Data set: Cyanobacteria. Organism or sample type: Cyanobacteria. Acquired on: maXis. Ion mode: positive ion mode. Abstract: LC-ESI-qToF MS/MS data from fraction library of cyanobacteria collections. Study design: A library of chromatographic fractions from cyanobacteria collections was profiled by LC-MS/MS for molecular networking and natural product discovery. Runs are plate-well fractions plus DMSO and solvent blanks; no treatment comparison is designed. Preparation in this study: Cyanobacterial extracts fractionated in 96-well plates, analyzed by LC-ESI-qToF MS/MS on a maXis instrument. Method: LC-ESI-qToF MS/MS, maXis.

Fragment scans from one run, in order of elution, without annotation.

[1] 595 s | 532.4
m/z (Th),Abundance
49.6,6
107.0,8
173.5,5
173.9,6
188.6,6
226.9,7
259.1,5
261.8,7
270.2,6
289.8,5
342.1,10
385.2,6
401.2,5
403.7,6
423.3,7
429.3,7
442.2,6
463.9,5
489.8,12
529.9,6
530.4,15
532.4,100

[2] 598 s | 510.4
m/z (Th),Abundance
122.1,3
227.0,8
252.2,3
254.1,3
254.6,3
263.1,3
306.9,4
308.9,3
316.8,3
336.8,3
371.2,3
380.3,3
439.1,4
442.3,3
444.9,3
499.4,3
499.9,3
508.3,3
508.4,3
508.6,9
510.3,100
510.6,10

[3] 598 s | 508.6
m/z (Th),Abundance
103.4,71
232.1,70
262.1,54
271.0,55
347.2,61
348.2,78
360.2,59
371.8,62
380.3,62
441.2,68
449.0,51
466.9,62
469.8,62
471.8,64
489.8,54
505.3,77
506.3,38
508.5,65
508.6,100

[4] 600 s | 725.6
m/z (Th),Abundance
118.5,7
139.1,9
173.0,7
227.0,9
251.2,9
252.9,8
253.9,7
371.2,10
389.2,8
469.3,8
524.8,10
562.1,8
665.7,7
682.9,7
685.4,100
686.0,9
686.4,65
686.5,7
687.4,18
703.5,9
723.5,8
725.5,20

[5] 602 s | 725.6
m/z (Th),Abundance
146.1,6
159.0,15
286.3,7
320.9,7
367.9,7
374.9,7
388.8,7
395.3,7
460.3,7
461.3,9
488.4,7
497.3,8
524.8,8
592.8,8
679.6,7
685.3,9
685.4,100
686.4,47
687.4,20
706.2,7
721.5,10
725.5,31

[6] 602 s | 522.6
m/z (Th),Abundance
184.9,2
256.1,1
270.3,1
276.9,1
288.9,1
294.0,1
304.9,1
320.9,1
321.9,1
388.8,2
389.8,1
439.3,1
444.3,1
447.3,2
455.0,1
456.8,1
488.3,3
488.8,2
516.4,1
520.6,1
520.8,1
522.6,100

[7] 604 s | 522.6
m/z (Th),Abundance
166.1,2
201.1,1
210.3,1
231.1,1
270.3,1
320.9,2
340.8,1
388.9,3
397.4,1
407.8,1
426.9,1
435.3,1
488.1,1
488.3,1
488.8,2
489.3,1
499.3,2
520.3,1
522.3,2
522.4,2
522.6,100
522.7,1

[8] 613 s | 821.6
m/z (Th),Abundance
73.3,9
227.0,21
231.0,11
284.9,9
294.9,9
356.1,9
401.2,9
407.0,9
411.9,9
430.9,14
444.9,11
495.3,9
497.3,13
514.3,10
543.3,10
731.8,10
750.8,10
751.5,29
752.5,11
752.9,9
763.9,9
821.6,100

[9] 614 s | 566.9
m/z (Th),Abundance
89.4,6
103.9,7
159.0,9
184.9,6
193.2,6
226.9,85
294.9,17
311.3,23
313.3,20
314.3,10
321.2,7
362.9,100
363.9,9
430.9,32
432.9,6
496.3,8
532.4,7
549.5,18
550.5,7
551.5,7
563.8,7
564.4,7

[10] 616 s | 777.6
m/z (Th),Abundance
128.9,10
159.0,16
201.0,8
227.0,8
243.9,10
269.2,7
271.0,9
385.3,8
391.3,9
398.9,8
413.3,20
439.8,8
497.3,16
502.4,8
514.4,8
524.3,11
595.8,9
685.8,8
691.3,9
709.5,11
775.5,15
777.6,100

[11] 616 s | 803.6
m/z (Th),Abundance
159.0,3
171.0,4
210.4,2
211.0,2
226.9,5
259.7,3
274.5,3
299.0,2
301.1,12
302.1,4
346.2,3
410.5,3
413.3,100
413.8,2
414.3,23
415.3,7
416.3,2
495.3,2
567.9,2
761.5,3
801.5,4
802.0,3

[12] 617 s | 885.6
m/z (Th),Abundance
159.0,10
226.9,16
282.8,5
312.0,5
320.9,5
410.5,7
413.3,9
466.5,5
494.6,100
495.3,44
495.6,33
496.3,17
610.2,6
751.5,13
752.5,6
818.6,6
829.9,6
835.2,5
841.8,5
883.6,8
885.5,5
885.6,6

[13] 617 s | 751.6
m/z (Th),Abundance
127.1,5
159.0,6
174.1,6
198.3,6
203.0,6
227.0,10
313.3,9
413.3,6
414.3,9
495.3,12
496.3,6
497.3,24
498.3,11
614.4,5
620.8,7
643.3,8
709.4,13
710.4,10
711.4,9
712.4,6
751.5,100
751.8,6

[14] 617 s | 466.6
m/z (Th),Abundance
78.9,3
128.9,3
147.8,3
214.2,3
226.9,2
227.0,2
241.3,3
242.3,3
246.7,3
280.9,2
318.6,2
329.1,3
375.3,3
435.5,3
445.9,3
464.7,3
466.3,3
466.4,2
466.5,100
466.8,2
466.8,3

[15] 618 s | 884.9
m/z (Th),Abundance
159.0,6
226.9,6
230.0,8
301.1,9
311.2,6
347.2,6
413.3,9
430.2,6
430.9,6
434.9,6
456.6,7
466.6,6
479.3,7
494.5,8
494.6,100
495.3,10
495.6,42
496.3,6
711.6,6
751.5,12
752.5,7
816.7,6

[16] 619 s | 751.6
m/z (Th),Abundance
132.0,2
211.2,2
227.0,5
239.2,3
257.1,2
313.3,3
363.0,2
413.3,4
430.9,3
494.6,2
495.3,6
496.3,4
497.3,12
498.3,4
619.5,2
686.5,2
709.4,9
710.4,4
711.4,3
748.5,2
749.5,4
751.5,100

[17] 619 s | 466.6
m/z (Th),Abundance
93.6,5
160.4,3
176.0,3
242.3,5
252.9,3
269.9,4
271.2,4
283.2,4
332.8,3
352.9,3
356.6,4
369.3,3
382.2,3
400.2,3
430.8,3
449.5,4
464.4,3
466.3,10
466.5,100
466.8,6

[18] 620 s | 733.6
m/z (Th),Abundance
132.5,6
135.1,6
138.2,5
159.0,12
193.0,5
226.9,13
270.3,5
276.9,6
294.9,7
313.3,5
356.9,6
379.2,6
425.1,5
430.9,17
463.1,5
494.6,5
498.8,5
533.9,6
645.5,6
663.8,7
731.4,5
733.5,100

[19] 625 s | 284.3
m/z (Th),Abundance
266.3,1
284.3,100

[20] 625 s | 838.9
m/z (Th),Abundance
159.0,14
165.3,12
226.9,75
294.9,16
301.2,11
362.9,21
413.3,10
430.8,11
430.9,15
433.3,100
434.3,12
451.4,10
456.8,10
497.3,11
498.9,16
564.2,10
566.7,10
566.9,31
583.2,13
634.9,16
702.9,37
724.8,10

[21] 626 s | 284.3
m/z (Th),Abundance
188.8,1
193.2,1
203.1,1
266.3,2
267.3,1
282.2,1
282.3,1
284.2,1
284.3,100

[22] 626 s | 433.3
m/z (Th),Abundance
71.1,9
94.5,9
94.8,9
119.1,12
139.1,10
151.1,27
159.0,16
184.0,11
184.9,9
217.2,11
227.0,100
228.0,12
228.3,11
245.0,9
252.9,17
320.9,13
333.8,10
388.9,10
393.3,9
430.4,9
431.3,10
433.3,82

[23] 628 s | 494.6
m/z (Th),Abundance
159.0,1
226.9,3
242.3,1
362.9,1
430.9,1
433.3,1
453.8,1
471.8,1
492.5,1
494.5,1
494.6,100

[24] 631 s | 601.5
m/z (Th),Abundance
87.2,5
109.1,5
159.0,7
177.1,5
183.1,4
214.6,4
223.0,5
227.0,19
267.2,5
284.9,4
294.9,11
362.9,15
373.0,4
465.2,5
488.8,4
498.9,5
583.4,7
598.4,5
599.4,6
599.5,5
601.3,4
601.5,100

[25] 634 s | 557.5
m/z (Th),Abundance
105.1,10
184.9,10
214.0,8
218.9,11
226.9,12
263.1,8
271.3,8
311.3,7
393.3,8
424.9,10
432.3,7
434.9,8
454.8,7
492.1,7
492.8,8
499.1,8
554.4,10
554.9,9
555.4,15
557.3,9
557.4,100
557.6,9

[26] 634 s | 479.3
m/z (Th),Abundance
227.0,39
254.3,26
256.3,21
270.3,27
283.2,27
303.2,28
310.9,27
318.9,40
328.4,32
341.2,31
391.2,100
413.3,29
432.3,47
433.3,30
433.3,30
434.3,28
441.3,27
445.8,29
446.3,36
457.6,27

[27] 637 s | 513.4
m/z (Th),Abundance
121.9,6
184.9,6
227.0,6
242.9,7
243.9,6
243.9,6
308.9,7
372.1,6
378.9,7
435.3,7
457.8,6
462.0,8
480.5,7
492.5,8
504.3,7
510.3,7
510.5,10
510.8,8
511.3,10
511.5,6
513.4,100
513.5,6

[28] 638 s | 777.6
m/z (Th),Abundance
159.0,4
163.1,2
227.0,6
406.7,2
416.9,3
442.3,2
442.9,2
495.3,7
497.3,2
519.3,2
523.3,4
524.3,3
573.8,2
578.8,3
588.4,2
706.9,3
736.1,2
774.9,3
775.5,3
775.5,4
777.5,100
777.7,3

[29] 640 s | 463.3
m/z (Th),Abundance
159.9,28
189.2,28
195.1,28
227.0,55
228.9,27
231.1,40
242.3,27
252.9,36
270.3,42
276.6,28
329.9,27
339.7,28
349.8,35
352.8,27
362.2,45
362.9,28
428.5,30
429.1,32
460.2,32
460.8,35
463.3,100
463.3,69

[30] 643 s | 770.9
m/z (Th),Abundance
159.0,29
227.0,100
228.0,15
242.9,17
311.3,29
313.3,32
314.3,12
337.3,21
338.3,15
362.9,42
363.0,19
430.9,39
494.6,13
498.9,79
539.3,12
566.9,34
575.5,17
593.5,18
634.9,31
702.9,27
704.6,15
770.8,13

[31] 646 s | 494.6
m/z (Th),Abundance
159.0,3
174.3,2
175.9,1
182.2,1
226.2,2
227.0,2
243.3,2
243.5,1
258.0,1
270.2,19
270.3,1
271.2,6
271.3,1
298.3,1
305.2,1
399.1,1
411.9,1
447.9,1
492.4,24
492.6,2
494.4,4
494.6,100

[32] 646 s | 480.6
m/z (Th),Abundance
105.8,11
133.1,9
135.1,8
159.0,10
188.6,10
195.0,13
240.3,8
254.3,17
257.3,9
296.2,10
347.0,8
352.9,8
408.9,8
411.1,13
423.2,9
441.1,8
441.3,27
442.3,22
449.3,9
466.3,9
477.3,8
480.6,100

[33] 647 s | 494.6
m/z (Th),Abundance
116.0,1
198.2,2
226.9,4
241.1,1
242.2,1
242.3,3
270.2,6
270.3,3
271.0,1
271.2,5
272.3,1
288.9,1
291.8,1
316.8,1
362.9,2
456.1,1
469.4,1
469.8,1
492.4,12
492.5,2
494.4,1
494.6,100

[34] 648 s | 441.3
m/z (Th),Abundance
296.8,5
306.9,5
308.9,6
312.3,4
317.2,6
371.2,6
388.9,4
438.5,3
439.3,13
439.3,5
439.5,4
441.3,100

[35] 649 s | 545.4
m/z (Th),Abundance
147.1,8
171.1,11
193.0,11
214.8,12
215.0,10
227.0,23
234.1,11
276.9,8
293.1,17
323.1,8
324.2,10
347.2,10
369.3,8
377.6,8
389.2,8
419.3,8
420.3,8
503.3,11
543.4,13
545.4,100
545.5,13
545.8,9

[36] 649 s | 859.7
m/z (Th),Abundance
165.6,5
227.0,10
241.1,5
247.0,5
254.1,5
301.2,5
315.2,7
320.9,8
362.9,5
388.8,8
441.3,100
442.3,39
443.3,5
469.3,5
498.9,6
499.3,5
579.3,5
662.8,6
757.6,7
777.5,5
793.5,6
810.2,5

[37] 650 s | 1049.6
m/z (Th),Abundance
227.0,19
260.1,10
276.4,8
368.8,10
430.9,12
521.3,12
537.3,11
538.3,9
563.3,8
608.9,8
777.5,100
777.7,8
778.5,42
779.6,24
782.8,8
799.5,10
800.5,11
825.5,9
915.6,11
985.0,8
988.7,10
1003.5,13

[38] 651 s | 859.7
m/z (Th),Abundance
98.7,6
183.2,6
184.9,6
226.9,10
294.9,6
315.2,10
327.4,7
430.1,6
435.1,6
441.3,100
441.4,7
442.3,22
483.2,6
522.6,7
524.8,7
592.8,6
747.9,7
765.7,6
777.5,9
783.7,7
811.5,7
859.7,7

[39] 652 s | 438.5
m/z (Th),Abundance
73.0,19
123.4,20
170.0,22
185.9,17
210.9,18
245.2,16
248.7,16
285.1,15
293.6,23
321.8,15
345.4,16
362.3,15
365.9,20
371.2,25
381.3,16
409.6,19
414.0,18
419.6,20
428.2,18
434.9,16
438.3,27
438.5,100

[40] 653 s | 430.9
m/z (Th),Abundance
159.0,16
167.7,2
227.0,100
228.0,2
229.0,6
294.9,3
320.9,3
362.9,4
428.2,3
428.3,2
429.3,3
431.3,3

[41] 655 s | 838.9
m/z (Th),Abundance
159.0,13
226.9,100
267.2,11
295.0,9
301.2,13
321.1,9
377.4,12
430.9,22
431.9,15
523.3,10
566.9,29
567.9,10
568.9,11
583.2,13
584.2,17
634.9,16
651.9,11
702.9,19
737.8,12
770.9,19
777.5,15
838.5,19

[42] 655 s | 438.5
m/z (Th),Abundance
184.9,18
185.9,15
226.9,28
256.3,13
262.9,16
294.4,16
301.3,13
305.0,14
325.4,14
362.2,23
368.6,17
371.2,18
372.2,14
389.9,17
438.5,100

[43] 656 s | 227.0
m/z (Th),Abundance
45.9,8
91.0,13
103.4,11
111.1,11
117.0,7
118.0,9
126.0,10
134.0,9
140.0,9
141.0,9
144.0,22
145.0,9
146.0,8
149.1,11
159.0,100
162.0,8
172.3,9
184.9,7
185.0,11
187.0,11
225.1,17
227.2,8

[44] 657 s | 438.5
m/z (Th),Abundance
112.3,16
135.1,15
159.0,14
184.9,11
206.5,11
227.9,13
243.9,11
245.5,11
253.9,11
254.9,16
284.8,13
304.6,11
315.2,11
316.2,11
320.7,11
322.9,12
356.7,12
365.2,15
375.6,14
438.3,12
438.4,11
438.5,100

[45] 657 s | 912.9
m/z (Th),Abundance
84.4,5
226.9,6
268.3,4
270.2,4
402.0,4
447.9,4
490.5,4
492.4,4
494.6,100
495.6,54
496.6,7
496.7,4
509.2,4
521.0,4
531.2,5
552.3,3
704.9,4
777.5,20
778.5,9
909.6,4
910.2,4
912.6,6

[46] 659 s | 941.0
m/z (Th),Abundance
154.8,11
159.0,16
226.9,59
330.8,11
362.9,20
395.2,11
430.9,21
441.3,16
488.8,10
498.9,15
522.6,100
523.6,37
524.6,17
537.2,13
566.9,13
592.3,12
634.9,18
663.4,14
702.9,17
777.6,13
845.9,10
940.6,10

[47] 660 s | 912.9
m/z (Th),Abundance
47.1,5
119.9,6
223.6,5
226.9,13
249.2,5
294.9,4
324.1,5
362.9,9
430.9,5
493.4,6
494.6,100
495.6,48
496.6,9
584.3,4
591.2,5
639.3,5
777.6,8
778.6,14
779.5,5
840.5,5
849.4,4
912.6,6

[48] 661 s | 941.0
m/z (Th),Abundance
164.0,8
227.0,58
227.9,8
322.0,8
362.9,12
364.9,9
430.9,17
520.6,12
522.6,100
523.6,41
524.6,15
537.2,12
538.2,14
613.2,9
614.2,11
661.3,10
663.4,12
804.6,12
830.8,9
869.5,12
869.6,9
938.7,9

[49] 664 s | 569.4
m/z (Th),Abundance
54.7,4
58.2,4
158.7,5
159.0,10
212.2,4
226.9,66
228.0,8
247.2,4
278.4,5
282.3,5
294.9,11
313.3,8
362.9,41
363.9,9
430.9,36
431.9,12
441.3,6
535.3,4
567.4,5
567.6,4
569.3,8
569.4,100

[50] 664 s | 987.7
m/z (Th),Abundance
159.0,6
172.0,6
227.0,16
286.3,6
302.1,6
430.9,7
441.3,100
441.4,5
442.3,16
444.3,9
457.3,6
494.6,5
569.4,63
570.4,20
591.3,5
599.2,5
692.8,5
697.6,5
770.9,5
953.8,5
985.8,6
987.7,7

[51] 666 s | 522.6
m/z (Th),Abundance
127.1,2
184.9,2
216.9,2
226.9,3
252.9,2
270.3,4
271.3,2
275.8,2
284.3,2
341.3,2
388.8,3
400.7,3
432.7,2
442.3,2
457.8,2
493.7,2
519.3,2
519.6,3
520.5,2
520.6,3
522.6,100
522.7,3

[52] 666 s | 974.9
m/z (Th),Abundance
159.0,40
162.7,10
226.9,100
256.3,13
362.9,31
409.2,11
430.9,31
433.0,10
453.0,10
466.5,11
527.4,10
566.9,10
619.2,14
634.9,13
702.9,14
770.8,19
770.9,10
777.5,10
838.8,14
839.5,27
840.5,12
906.8,10

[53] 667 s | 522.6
m/z (Th),Abundance
184.9,4
224.9,3
227.8,3
232.5,2
268.3,2
269.5,2
270.3,5
320.9,2
321.9,2
334.9,2
336.9,3
388.9,4
409.8,3
441.3,4
442.3,4
478.6,2
479.3,2
519.3,2
519.8,2
520.6,4
522.3,3
522.6,100

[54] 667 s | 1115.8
m/z (Th),Abundance
226.9,12
294.9,4
345.1,3
362.9,6
394.9,3
430.9,3
457.3,7
458.3,4
459.3,3
498.9,3
548.6,3
566.9,6
569.4,100
570.4,33
571.4,9
572.4,5
592.2,3
839.5,3
867.6,3
1071.5,4
1115.7,3
1115.8,7

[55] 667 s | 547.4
m/z (Th),Abundance
54.0,10
138.8,7
147.1,9
193.0,77
194.0,16
295.2,7
305.0,7
305.1,100
306.1,28
306.3,8
323.2,21
417.3,8
435.3,7
437.3,7
452.8,9
492.6,8
508.5,8
545.4,16
545.4,21
545.6,8
547.4,22
547.4,9

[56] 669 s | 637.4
m/z (Th),Abundance
88.8,7
92.4,8
121.3,8
159.0,21
226.9,25
229.0,8
243.2,7
283.3,8
295.0,9
311.3,11
320.9,7
362.9,28
366.9,8
430.9,24
431.9,7
432.9,8
457.2,8
568.4,10
569.4,100
570.4,31
571.4,13
634.5,14

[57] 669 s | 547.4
m/z (Th),Abundance
109.0,7
113.1,8
130.2,8
140.3,8
193.0,100
194.0,13
198.8,8
216.4,7
218.2,8
227.0,12
305.1,8
305.1,99
305.2,7
306.1,24
307.1,13
323.2,21
437.3,8
544.5,11
545.4,11
545.4,19
545.6,7
547.3,8

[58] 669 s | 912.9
m/z (Th),Abundance
159.0,10
184.9,7
227.0,47
315.1,8
362.9,12
365.1,8
370.1,8
371.2,7
379.9,7
479.2,7
494.6,100
495.6,57
537.2,7
569.4,12
577.3,7
591.3,12
592.3,10
639.4,8
777.5,10
778.5,26
909.5,10
912.6,10

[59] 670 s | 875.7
m/z (Th),Abundance
57.5,10
226.9,19
294.9,12
326.9,15
329.2,10
425.4,10
432.9,9
441.3,17
442.3,11
457.3,17
463.2,15
535.2,9
566.3,13
569.4,25
581.3,16
596.3,36
597.3,27
598.3,14
599.3,9
829.6,10
830.6,12
875.6,100

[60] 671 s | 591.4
m/z (Th),Abundance
151.1,7
167.1,10
226.9,8
313.3,15
388.8,13
391.2,100
392.2,46
418.3,8
432.3,22
433.3,9
448.3,73
449.3,16
456.8,10
476.3,22
477.3,10
519.3,8
533.4,11
534.4,10
588.5,9
589.4,22
589.4,17
591.4,62

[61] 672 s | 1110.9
m/z (Th),Abundance
159.0,8
227.0,25
294.9,6
295.1,5
362.9,25
430.9,17
457.3,9
498.9,8
525.3,5
565.5,7
566.9,12
569.4,100
570.4,18
610.4,6
610.9,5
633.8,6
703.9,5
777.5,7
838.8,8
839.5,6
839.5,6
923.8,6

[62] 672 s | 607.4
m/z (Th),Abundance
96.2,8
145.1,6
201.0,11
227.0,7
270.3,7
321.9,6
336.9,6
345.1,6
409.3,6
441.3,8
448.3,9
464.3,7
520.6,6
541.9,7
551.7,6
568.9,6
569.4,100
569.6,6
570.4,26
570.9,7
604.4,8
607.4,13

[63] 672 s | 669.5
m/z (Th),Abundance
129.0,9
151.4,10
159.0,17
227.0,75
249.2,10
311.3,10
322.3,10
362.9,33
420.9,12
421.8,11
430.9,12
431.9,10
515.8,11
562.3,11
566.9,9
569.4,25
570.4,16
571.4,10
592.9,13
665.7,9
669.3,13
669.5,100
